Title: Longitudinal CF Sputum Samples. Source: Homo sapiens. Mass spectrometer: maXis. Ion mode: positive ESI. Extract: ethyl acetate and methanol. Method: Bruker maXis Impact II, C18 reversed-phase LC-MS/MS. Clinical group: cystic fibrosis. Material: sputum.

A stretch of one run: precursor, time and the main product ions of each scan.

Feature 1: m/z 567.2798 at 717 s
peaks = [(121.0575, 109), (123.0385, 198), (163.0714, 101), (181.0840, 171), (193.0822, 123), (197.0755, 132), (209.0773, 176), (221.1140, 120), (235.1319, 114), (237.1108, 88), (265.1084, 115), (267.1217, 140), (281.1389, 77), (281.2945, 139), (282.2802, 609), (283.2813, 232), (299.3065, 166), (309.3290, 80), (310.3117, 999), (311.3152, 193), (323.1479, 112), (327.3366, 169)]

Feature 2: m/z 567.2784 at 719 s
peaks = [(123.0391, 145), (137.0572, 104), (179.0675, 78), (181.0764, 61), (193.0837, 120), (195.0983, 61), (209.0789, 73), (237.1075, 69), (255.1178, 63), (265.1077, 70), (279.1229, 98), (281.2937, 112), (282.2803, 985), (283.2838, 216), (299.3077, 155), (307.1530, 72), (309.3304, 129), (310.3113, 999), (311.3184, 253), (313.1631, 56), (325.1616, 100), (327.3378, 85)]

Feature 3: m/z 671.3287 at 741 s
peaks = [(123.0388, 651), (137.0552, 999), (163.0729, 422), (179.0652, 301), (179.1044, 342), (181.0812, 528), (183.0612, 439), (193.0827, 471), (195.0958, 393), (197.0795, 465), (209.0820, 390), (237.1092, 473), (251.1230, 316), (255.1264, 370), (267.1255, 425), (313.1576, 617), (323.1510, 413), (329.1569, 640), (337.1641, 373), (341.1579, 516), (367.1714, 399), (387.2002, 359)]

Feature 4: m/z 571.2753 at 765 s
peaks = [(121.0596, 314), (123.0380, 999), (137.0535, 336), (139.0703, 223), (181.0824, 419), (193.0824, 237), (195.0944, 234), (197.0799, 236), (209.0776, 528), (211.0916, 178), (221.1160, 218), (223.0954, 207), (237.1097, 317), (239.0873, 182), (251.1250, 294), (255.1225, 316), (267.1201, 464), (313.1650, 185), (329.1615, 209), (341.1566, 198), (569.3221, 185), (569.4899, 430)]

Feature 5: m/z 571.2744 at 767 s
peaks = [(123.0387, 999), (137.0567, 780), (179.1051, 283), (181.0793, 500), (193.0839, 421), (195.0987, 512), (197.0789, 371), (209.0755, 354), (237.1093, 780), (239.0857, 332), (251.1259, 330), (253.1022, 669), (253.1440, 303), (255.1157, 480), (265.1060, 320), (269.1382, 315), (271.1538, 266), (295.1512, 295), (313.1633, 662), (325.1681, 300), (329.1567, 381), (569.4901, 396)]

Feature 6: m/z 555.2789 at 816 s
peaks = [(121.0590, 315), (123.0388, 999), (137.0547, 390), (163.0704, 168), (181.0816, 518), (183.0581, 124), (193.0849, 250), (195.1011, 211), (197.0782, 199), (209.0782, 139), (211.0923, 151), (221.1158, 279), (223.0928, 230), (237.1084, 391), (249.1085, 172), (251.1265, 175), (253.1055, 130), (255.1166, 133), (267.1165, 165), (295.1478, 175), (309.1642, 189), (313.1604, 199)]

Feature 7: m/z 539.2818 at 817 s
peaks = [(121.0590, 58), (123.0389, 213), (137.0528, 93), (177.0848, 69), (179.0691, 57), (181.0831, 152), (191.0643, 54), (193.0832, 62), (221.1116, 56), (223.0920, 123), (235.1293, 54), (251.1274, 64), (253.1060, 82), (255.1187, 71), (265.1044, 62), (279.1216, 103), (281.2970, 177), (282.2794, 999), (283.2844, 154), (293.1340, 63), (295.1566, 54), (299.3036, 130)]

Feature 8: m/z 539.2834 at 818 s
peaks = [(121.0584, 92), (123.0381, 574), (137.0557, 160), (181.0814, 164), (193.0810, 200), (195.0966, 87), (209.0780, 177), (221.1125, 132), (235.1301, 172), (237.1103, 286), (251.0871, 99), (251.1246, 111), (255.1226, 104), (265.1019, 110), (279.1215, 155), (281.0998, 97), (281.2957, 117), (282.2804, 999), (283.2887, 160), (293.1422, 163), (295.1163, 137), (295.1511, 177)]

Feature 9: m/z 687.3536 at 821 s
peaks = [(121.0592, 38), (123.0394, 116), (137.0558, 93), (183.0596, 39), (193.0825, 31), (197.0777, 98), (209.0775, 67), (223.0919, 42), (237.1062, 41), (255.1180, 77), (267.1170, 42), (279.1572, 30), (309.1314, 32), (325.1641, 32), (327.1376, 29), (329.1591, 103), (341.1588, 33), (369.1913, 46), (387.1982, 29), (683.5965, 37), (685.3502, 30), (685.4362, 999)]
